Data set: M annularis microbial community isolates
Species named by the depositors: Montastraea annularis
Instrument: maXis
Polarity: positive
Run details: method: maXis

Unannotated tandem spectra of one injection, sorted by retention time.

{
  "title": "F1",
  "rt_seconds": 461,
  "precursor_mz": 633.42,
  "ions": {"318.04": 48, "364.89": 32, "375.22": 29, "409.26": 31, "472.79": 40, "522.79": 30, "523.46": 35, "551.23": 31, "554.76": 46, "569.74": 31, "577.30": 33, "579.25": 29, "590.81": 31, "633.42": 100}
}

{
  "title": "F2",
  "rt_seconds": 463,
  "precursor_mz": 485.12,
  "ions": {"338.88": 22, "344.80": 24, "386.90": 21, "397.35": 24, "410.80": 24, "411.86": 22, "412.30": 22, "417.98": 26, "428.85": 29, "444.82": 22, "446.87": 58, "460.82": 22, "484.81": 30, "485.12": 100}
}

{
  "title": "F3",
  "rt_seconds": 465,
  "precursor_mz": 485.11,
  "ions": {"155.89": 75, "273.89": 58, "318.88": 72, "332.87": 55, "352.38": 64, "368.88": 57, "419.18": 59, "435.50": 58, "442.19": 54, "446.86": 86, "449.80": 74, "464.88": 71, "465.87": 58, "485.12": 100}
}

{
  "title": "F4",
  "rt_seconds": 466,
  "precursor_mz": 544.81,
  "ions": {"295.41": 74, "299.19": 85, "361.40": 76, "376.23": 72, "378.87": 81, "426.87": 89, "432.31": 98, "477.11": 83, "479.77": 72, "500.82": 80, "503.29": 81, "507.51": 93, "509.06": 100, "544.74": 83}
}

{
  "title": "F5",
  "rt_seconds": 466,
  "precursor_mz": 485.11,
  "ions": {"237.12": 39, "265.90": 36, "393.95": 35, "405.84": 46, "411.84": 34, "419.68": 41, "428.86": 57, "429.98": 38, "446.87": 66, "456.81": 35, "464.86": 41, "485.11": 100, "485.17": 34, "485.36": 35}
}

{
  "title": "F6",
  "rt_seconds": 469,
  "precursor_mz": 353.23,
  "ions": {"121.44": 43, "170.25": 43, "174.93": 46, "179.07": 49, "194.12": 63, "213.93": 59, "223.13": 100, "303.74": 59, "311.89": 41, "321.38": 42, "321.81": 48, "321.89": 57, "331.21": 47, "333.21": 50}
}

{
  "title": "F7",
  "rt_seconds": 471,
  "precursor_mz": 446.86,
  "ions": {"271.92": 54, "292.82": 57, "356.84": 47, "386.85": 100, "401.83": 44, "402.05": 72, "404.85": 57, "405.36": 47, "415.91": 69, "419.18": 49, "424.84": 47, "442.23": 35, "444.33": 62, "446.88": 50}
}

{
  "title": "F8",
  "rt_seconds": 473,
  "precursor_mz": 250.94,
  "ions": {"146.91": 46, "149.90": 47, "167.92": 48, "185.49": 53, "185.93": 66, "194.91": 52, "214.92": 56, "216.94": 66, "219.94": 54, "224.91": 50, "234.95": 81, "235.00": 56, "235.94": 51, "248.94": 100}
}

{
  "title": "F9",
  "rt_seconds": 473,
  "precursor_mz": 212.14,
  "ions": {"136.09": 39, "152.95": 43, "155.98": 42, "157.89": 41, "158.44": 49, "166.95": 100, "178.46": 43, "180.66": 36, "184.97": 62, "191.95": 53, "193.97": 38, "194.92": 44, "200.94": 87, "212.14": 40}
}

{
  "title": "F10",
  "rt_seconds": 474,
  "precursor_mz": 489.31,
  "ions": {"362.39": 41, "391.81": 56, "392.82": 61, "411.32": 50, "411.84": 44, "418.14": 45, "428.85": 59, "432.33": 54, "446.87": 100, "464.76": 44, "464.87": 97, "466.85": 81, "468.82": 51, "484.98": 44}
}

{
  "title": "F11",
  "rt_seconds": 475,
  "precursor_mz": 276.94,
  "ions": {"140.92": 61, "183.91": 52, "188.31": 64, "198.93": 52, "198.97": 55, "210.91": 55, "213.93": 77, "216.94": 95, "234.96": 81, "243.42": 54, "248.95": 86, "257.97": 100, "267.14": 59, "269.92": 60}
}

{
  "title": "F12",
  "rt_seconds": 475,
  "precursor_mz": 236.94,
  "ions": {"134.94": 40, "163.18": 52, "167.46": 41, "168.98": 45, "183.93": 38, "191.95": 39, "196.45": 46, "196.92": 41, "204.16": 47, "213.93": 100, "214.94": 38, "218.90": 48, "218.96": 39, "236.94": 49}
}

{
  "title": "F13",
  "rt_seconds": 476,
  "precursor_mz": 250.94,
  "ions": {"115.97": 59, "178.93": 66, "181.94": 55, "190.92": 61, "191.94": 63, "198.92": 59, "201.93": 62, "202.64": 66, "203.94": 62, "216.67": 61, "223.93": 65, "225.08": 61, "226.96": 58, "234.95": 100}
}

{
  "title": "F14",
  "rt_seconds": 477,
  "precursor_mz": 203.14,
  "ions": {"143.99": 100, "145.00": 37, "146.87": 40, "148.03": 36, "164.94": 39, "169.95": 39, "170.95": 68, "174.73": 50, "178.96": 50, "182.96": 51, "186.96": 54, "192.08": 41, "193.96": 46, "200.95": 43}
}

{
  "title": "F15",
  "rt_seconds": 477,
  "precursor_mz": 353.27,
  "ions": {"174.48": 26, "250.95": 24, "269.92": 24, "271.59": 26, "300.40": 30, "305.22": 23, "313.29": 33, "318.63": 23, "319.90": 24, "323.38": 25, "324.39": 30, "330.87": 23, "331.30": 33, "353.27": 100}
}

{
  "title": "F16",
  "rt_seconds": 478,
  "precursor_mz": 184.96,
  "ions": {"101.95": 55, "108.95": 100, "121.96": 53, "125.99": 42, "133.98": 46, "142.98": 53, "149.44": 49, "154.95": 40, "156.96": 39, "163.12": 44, "164.08": 45, "166.98": 42, "171.10": 39, "173.97": 41}
}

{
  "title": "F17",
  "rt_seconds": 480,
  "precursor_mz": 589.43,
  "ions": {"249.06": 39, "284.88": 49, "387.14": 42, "405.28": 50, "425.17": 41, "448.96": 38, "472.19": 41, "531.15": 46, "531.80": 48, "547.13": 46, "548.77": 40, "554.78": 41, "567.78": 41, "589.42": 100}
}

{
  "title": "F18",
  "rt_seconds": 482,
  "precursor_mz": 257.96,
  "ions": {"150.16": 25, "159.31": 31, "159.56": 30, "164.00": 28, "166.90": 25, "191.57": 29, "200.92": 27, "212.91": 43, "214.92": 45, "217.93": 42, "234.94": 100, "235.97": 27, "250.93": 26, "252.95": 47}
}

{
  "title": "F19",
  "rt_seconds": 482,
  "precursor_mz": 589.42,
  "ions": {"190.97": 46, "293.74": 49, "295.22": 38, "301.13": 39, "332.85": 35, "466.87": 37, "494.56": 40, "504.27": 48, "506.84": 48, "522.76": 55, "540.27": 38, "546.82": 40, "584.81": 45, "589.41": 100}
}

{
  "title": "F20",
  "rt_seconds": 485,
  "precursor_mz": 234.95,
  "ions": {"176.08": 34, "186.14": 32, "187.46": 35, "191.94": 34, "200.95": 100, "201.45": 28, "203.94": 31, "205.46": 30, "213.14": 31, "214.47": 35, "214.59": 29, "222.94": 30, "224.15": 34, "224.43": 29}
}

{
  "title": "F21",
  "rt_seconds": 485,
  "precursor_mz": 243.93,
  "ions": {"97.96": 50, "167.09": 55, "172.97": 53, "182.46": 49, "194.14": 100, "209.11": 52, "209.45": 50, "209.95": 50, "221.16": 49, "226.28": 66, "230.93": 46, "232.45": 58, "232.94": 65, "241.09": 46}
}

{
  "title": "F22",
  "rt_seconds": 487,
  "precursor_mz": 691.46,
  "ions": {"419.18": 24, "456.81": 32, "522.66": 31, "558.77": 37, "563.75": 24, "583.74": 27, "613.72": 23, "613.76": 24, "620.19": 27, "634.47": 22, "644.76": 21, "661.71": 22, "689.48": 22, "691.46": 100}
}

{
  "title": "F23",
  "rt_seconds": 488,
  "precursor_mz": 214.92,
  "ions": {"123.86": 68, "143.96": 49, "164.92": 52, "165.59": 54, "173.93": 56, "176.99": 46, "183.44": 50, "184.94": 49, "185.13": 58, "187.45": 53, "191.94": 100, "198.63": 50, "200.94": 46, "201.45": 52}
}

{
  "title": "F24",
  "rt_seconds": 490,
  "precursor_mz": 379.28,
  "ions": {"155.47": 22, "162.02": 22, "281.15": 22, "306.91": 25, "308.91": 35, "310.86": 22, "313.20": 25, "315.86": 26, "331.23": 23, "346.88": 23, "357.10": 24, "359.74": 30, "375.16": 21, "379.29": 100}
}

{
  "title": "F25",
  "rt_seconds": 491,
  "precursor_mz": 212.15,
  "ions": {"128.23": 46, "134.94": 42, "160.96": 47, "163.97": 50, "166.95": 42, "167.96": 45, "172.98": 45, "175.95": 48, "176.90": 42, "180.13": 45, "184.96": 50, "188.05": 42, "189.62": 53, "191.94": 100}
}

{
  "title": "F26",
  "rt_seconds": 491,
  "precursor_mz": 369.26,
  "ions": {"179.17": 31, "187.15": 30, "285.12": 35, "318.60": 46, "320.97": 33, "330.88": 35, "334.88": 38, "338.06": 33, "344.37": 33, "359.26": 40, "368.87": 44, "369.18": 33, "369.26": 53, "369.29": 100}
}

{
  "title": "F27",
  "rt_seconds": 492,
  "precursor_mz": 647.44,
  "ions": {"226.12": 31, "321.22": 25, "330.88": 25, "397.28": 27, "516.64": 27, "535.08": 25, "538.81": 29, "542.80": 26, "561.20": 28, "576.77": 27, "582.13": 25, "586.00": 27, "594.27": 31, "647.43": 100}
}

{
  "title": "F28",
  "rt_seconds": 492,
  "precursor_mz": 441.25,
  "ions": {"131.08": 41, "304.33": 46, "312.47": 47, "321.21": 80, "322.22": 70, "332.38": 56, "339.22": 100, "345.22": 42, "357.86": 55, "370.89": 47, "395.25": 55, "397.34": 46, "439.30": 45, "441.26": 63}
}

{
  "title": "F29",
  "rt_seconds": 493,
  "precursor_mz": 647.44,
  "ions": {"334.16": 30, "430.79": 25, "436.87": 30, "464.25": 22, "519.09": 24, "524.12": 25, "530.80": 22, "545.81": 22, "558.80": 21, "578.16": 22, "582.76": 21, "608.99": 23, "645.85": 22, "647.44": 100}
}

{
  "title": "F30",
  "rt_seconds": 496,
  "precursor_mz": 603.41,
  "ions": {"244.67": 33, "339.29": 31, "350.91": 30, "352.94": 32, "414.86": 28, "467.19": 38, "471.76": 42, "514.76": 39, "517.28": 35, "528.74": 30, "528.79": 27, "544.88": 34, "601.83": 37, "603.41": 100}
}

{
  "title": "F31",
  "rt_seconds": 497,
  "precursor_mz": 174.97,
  "ions": {"98.98": 25, "106.99": 34, "115.05": 26, "116.93": 25, "118.93": 20, "128.95": 25, "130.01": 24, "132.01": 33, "138.95": 27, "156.92": 23, "156.96": 34, "158.13": 22, "164.68": 26, "174.98": 100}
}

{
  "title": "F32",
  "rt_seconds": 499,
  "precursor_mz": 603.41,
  "ions": {"120.08": 17, "299.14": 16, "323.29": 16, "385.29": 16, "437.81": 21, "452.81": 15, "513.43": 17, "537.25": 24, "542.30": 22, "542.77": 18, "578.27": 16, "594.18": 21, "600.76": 18, "603.41": 100}
}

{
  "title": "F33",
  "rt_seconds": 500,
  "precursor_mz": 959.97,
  "ions": {"204.08": 50, "420.89": 53, "546.83": 43, "630.77": 33, "787.67": 33, "828.61": 50, "847.86": 35, "850.91": 36, "858.59": 36, "867.59": 38, "892.67": 36, "909.67": 45, "923.58": 38, "959.96": 100}
}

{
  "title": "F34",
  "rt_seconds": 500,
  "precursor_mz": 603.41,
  "ions": {"318.91": 18, "459.84": 29, "468.82": 15, "488.12": 23, "514.79": 26, "542.79": 16, "549.46": 19, "553.83": 15, "554.60": 22, "557.38": 17, "578.78": 22, "581.15": 19, "587.76": 21, "603.40": 100}
}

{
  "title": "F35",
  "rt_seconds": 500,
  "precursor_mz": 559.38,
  "ions": {"220.94": 47, "384.86": 35, "390.86": 47, "403.02": 29, "461.81": 37, "475.25": 36, "485.78": 35, "492.79": 34, "498.77": 34, "512.77": 38, "516.62": 48, "520.26": 31, "540.80": 30, "559.38": 100}
}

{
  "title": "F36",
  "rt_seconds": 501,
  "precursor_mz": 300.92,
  "ions": {"113.98": 36, "139.53": 46, "176.90": 36, "216.88": 37, "230.93": 36, "233.74": 42, "243.17": 36, "252.91": 100, "254.06": 50, "255.13": 47, "258.90": 57, "263.93": 55, "276.06": 37, "284.92": 51}
}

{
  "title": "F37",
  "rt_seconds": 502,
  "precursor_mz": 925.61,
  "ions": {"748.75": 22, "754.72": 22, "789.96": 27, "806.68": 26, "817.65": 30, "820.62": 22, "833.23": 26, "839.99": 31, "850.75": 21, "921.91": 34, "922.02": 100, "923.00": 72, "924.02": 37, "925.59": 49}
}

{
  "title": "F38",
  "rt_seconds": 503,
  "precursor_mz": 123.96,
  "ions": {"103.96": 40, "105.95": 44, "106.07": 61, "107.07": 58, "122.10": 100}
}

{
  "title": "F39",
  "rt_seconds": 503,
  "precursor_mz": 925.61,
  "ions": {"250.91": 34, "550.20": 31, "571.07": 27, "680.44": 33, "720.71": 30, "789.66": 31, "789.99": 38, "843.63": 33, "848.70": 29, "854.90": 43, "922.01": 100, "923.02": 65, "925.55": 28, "925.65": 40}
}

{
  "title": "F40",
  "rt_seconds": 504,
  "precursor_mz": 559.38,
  "ions": {"177.11": 31, "183.04": 35, "425.82": 25, "427.85": 25, "432.86": 33, "438.84": 27, "464.81": 28, "475.78": 34, "496.78": 26, "497.46": 34, "549.28": 36, "559.39": 100, "559.44": 25, "559.51": 25}
}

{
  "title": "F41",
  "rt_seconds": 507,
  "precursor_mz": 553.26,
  "ions": {"189.47": 23, "272.42": 24, "280.61": 35, "288.92": 24, "313.84": 28, "369.21": 23, "452.30": 21, "454.89": 21, "477.82": 22, "506.80": 24, "509.79": 24, "536.13": 27, "538.20": 21, "553.26": 100}
}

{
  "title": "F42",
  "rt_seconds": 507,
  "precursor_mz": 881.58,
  "ions": {"398.09": 65, "554.27": 73, "584.76": 49, "624.76": 65, "704.74": 55, "742.81": 59, "764.68": 65, "783.33": 55, "792.09": 51, "817.27": 65, "824.79": 71, "840.59": 80, "860.50": 100, "881.59": 94}
}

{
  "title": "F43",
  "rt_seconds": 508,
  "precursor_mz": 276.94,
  "ions": {"170.15": 57, "186.92": 68, "198.93": 61, "199.97": 68, "208.42": 51, "212.75": 50, "213.93": 54, "228.96": 69, "230.94": 80, "234.95": 100, "235.41": 58, "237.95": 58, "254.94": 53, "274.29": 52}
}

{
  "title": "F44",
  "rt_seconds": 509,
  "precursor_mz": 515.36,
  "ions": {"229.32": 25, "280.10": 17, "391.79": 35, "408.85": 21, "446.87": 24, "448.06": 21, "448.83": 23, "451.84": 18, "457.80": 20, "474.73": 18, "489.83": 19, "513.13": 19, "513.29": 31, "515.36": 100}
}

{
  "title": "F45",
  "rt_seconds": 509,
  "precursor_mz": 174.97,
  "ions": {"105.07": 37, "132.50": 31, "133.98": 39, "134.94": 47, "138.95": 65, "144.00": 39, "145.08": 37, "146.09": 42, "153.97": 39, "156.96": 44, "157.97": 37, "159.97": 33, "161.09": 38, "174.98": 100}
}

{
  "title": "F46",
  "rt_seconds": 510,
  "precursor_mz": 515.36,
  "ions": {"343.39": 16, "356.85": 16, "388.24": 19, "388.88": 18, "389.89": 18, "442.97": 18, "449.85": 21, "452.89": 16, "455.35": 16, "475.31": 17, "484.78": 25, "484.84": 17, "512.32": 22, "515.36": 100}
}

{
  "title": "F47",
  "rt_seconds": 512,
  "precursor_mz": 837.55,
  "ions": {"126.42": 38, "586.69": 30, "604.74": 63, "652.67": 24, "657.26": 37, "657.78": 24, "722.16": 31, "758.68": 35, "760.69": 24, "766.54": 37, "787.60": 38, "836.03": 34, "837.56": 100, "837.67": 33}
}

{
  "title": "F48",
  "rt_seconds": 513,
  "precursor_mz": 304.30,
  "ions": {"157.09": 23, "195.90": 30, "212.25": 29, "213.25": 24, "228.95": 22, "245.90": 22, "251.92": 31, "255.89": 24, "263.91": 30, "279.93": 25, "281.92": 32, "282.94": 26, "283.14": 26, "304.30": 100}
}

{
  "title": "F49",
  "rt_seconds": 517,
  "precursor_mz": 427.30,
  "ions": {"103.10": 34, "179.90": 30, "263.88": 33, "282.42": 31, "291.88": 31, "304.70": 37, "337.37": 34, "345.87": 32, "359.37": 34, "364.85": 32, "375.90": 35, "387.08": 37, "397.65": 33, "427.30": 100}
}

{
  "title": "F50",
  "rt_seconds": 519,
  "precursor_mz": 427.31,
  "ions": {"214.92": 33, "283.40": 42, "296.88": 36, "330.88": 33, "331.21": 31, "333.86": 30, "360.85": 32, "362.88": 29, "379.47": 32, "395.82": 30, "408.31": 35, "425.29": 57, "427.31": 100, "427.35": 95}
}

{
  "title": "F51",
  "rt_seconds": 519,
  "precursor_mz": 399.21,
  "ions": {"156.14": 25, "233.44": 22, "261.87": 22, "297.87": 25, "331.88": 21, "341.04": 22, "341.24": 23, "347.87": 22, "350.40": 33, "367.86": 30, "369.19": 21, "379.26": 26, "381.52": 27, "399.21": 100}
}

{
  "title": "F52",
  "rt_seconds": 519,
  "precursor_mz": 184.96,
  "ions": {"107.57": 46, "114.96": 31, "118.93": 34, "133.99": 35, "133.99": 53, "143.96": 65, "144.00": 100, "161.00": 32, "169.07": 41, "170.96": 47, "171.11": 32, "174.46": 36, "175.48": 43, "175.96": 50}
}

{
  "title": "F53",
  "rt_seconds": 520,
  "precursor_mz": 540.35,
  "ions": {"142.94": 38, "195.10": 29, "321.37": 28, "359.83": 33, "450.79": 28, "455.78": 27, "465.12": 26, "480.48": 28, "489.64": 36, "492.82": 47, "498.49": 36, "502.83": 32, "507.98": 33, "540.35": 100}
}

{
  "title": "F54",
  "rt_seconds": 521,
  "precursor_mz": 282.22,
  "ions": {"99.49": 21, "127.15": 25, "138.82": 25, "149.15": 29, "163.13": 22, "197.92": 23, "198.91": 27, "210.13": 27, "224.90": 28, "245.97": 27, "262.91": 22, "270.42": 32, "274.58": 22, "282.22": 100}
}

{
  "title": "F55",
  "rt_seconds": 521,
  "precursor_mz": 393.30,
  "ions": {"149.02": 59, "194.91": 29, "265.72": 38, "271.40": 28, "275.76": 32, "298.09": 31, "331.21": 34, "335.86": 28, "339.84": 28, "358.07": 29, "360.88": 42, "365.86": 40, "391.16": 32, "393.29": 100}
}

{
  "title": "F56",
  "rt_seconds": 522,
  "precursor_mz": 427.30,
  "ions": {"214.92": 23, "217.89": 28, "252.87": 19, "277.06": 21, "310.15": 24, "338.87": 24, "352.53": 21, "363.87": 30, "368.88": 39, "395.85": 28, "399.04": 20, "410.87": 28, "425.29": 25, "427.30": 100}
}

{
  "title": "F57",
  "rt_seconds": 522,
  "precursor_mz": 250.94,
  "ions": {"185.93": 100, "189.97": 66, "190.93": 53, "200.93": 49, "202.95": 55, "206.44": 62, "208.93": 55, "214.92": 61, "214.95": 71, "221.10": 52, "221.93": 51, "234.95": 84, "236.42": 55, "249.11": 59}
}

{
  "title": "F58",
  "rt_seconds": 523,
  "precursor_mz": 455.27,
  "ions": {"278.12": 45, "279.43": 45, "335.26": 42, "353.24": 100, "371.25": 84, "389.84": 44, "409.27": 53, "427.27": 53, "429.27": 45, "441.33": 45, "452.79": 54, "453.29": 41, "455.18": 52, "455.26": 81}
}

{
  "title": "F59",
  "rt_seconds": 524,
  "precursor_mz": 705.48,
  "ions": {"209.13": 25, "385.34": 28, "499.18": 22, "531.11": 32, "553.32": 30, "576.83": 29, "614.79": 25, "627.74": 34, "635.74": 23, "637.70": 34, "644.70": 26, "659.81": 28, "667.03": 42, "705.48": 100}
}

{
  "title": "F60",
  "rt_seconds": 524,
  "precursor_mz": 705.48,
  "ions": {"304.90": 14, "316.91": 11, "393.30": 13, "496.81": 13, "526.30": 12, "594.76": 12, "610.76": 14, "617.73": 11, "621.75": 11, "624.78": 12, "638.73": 15, "660.04": 19, "667.89": 12, "705.48": 100}
}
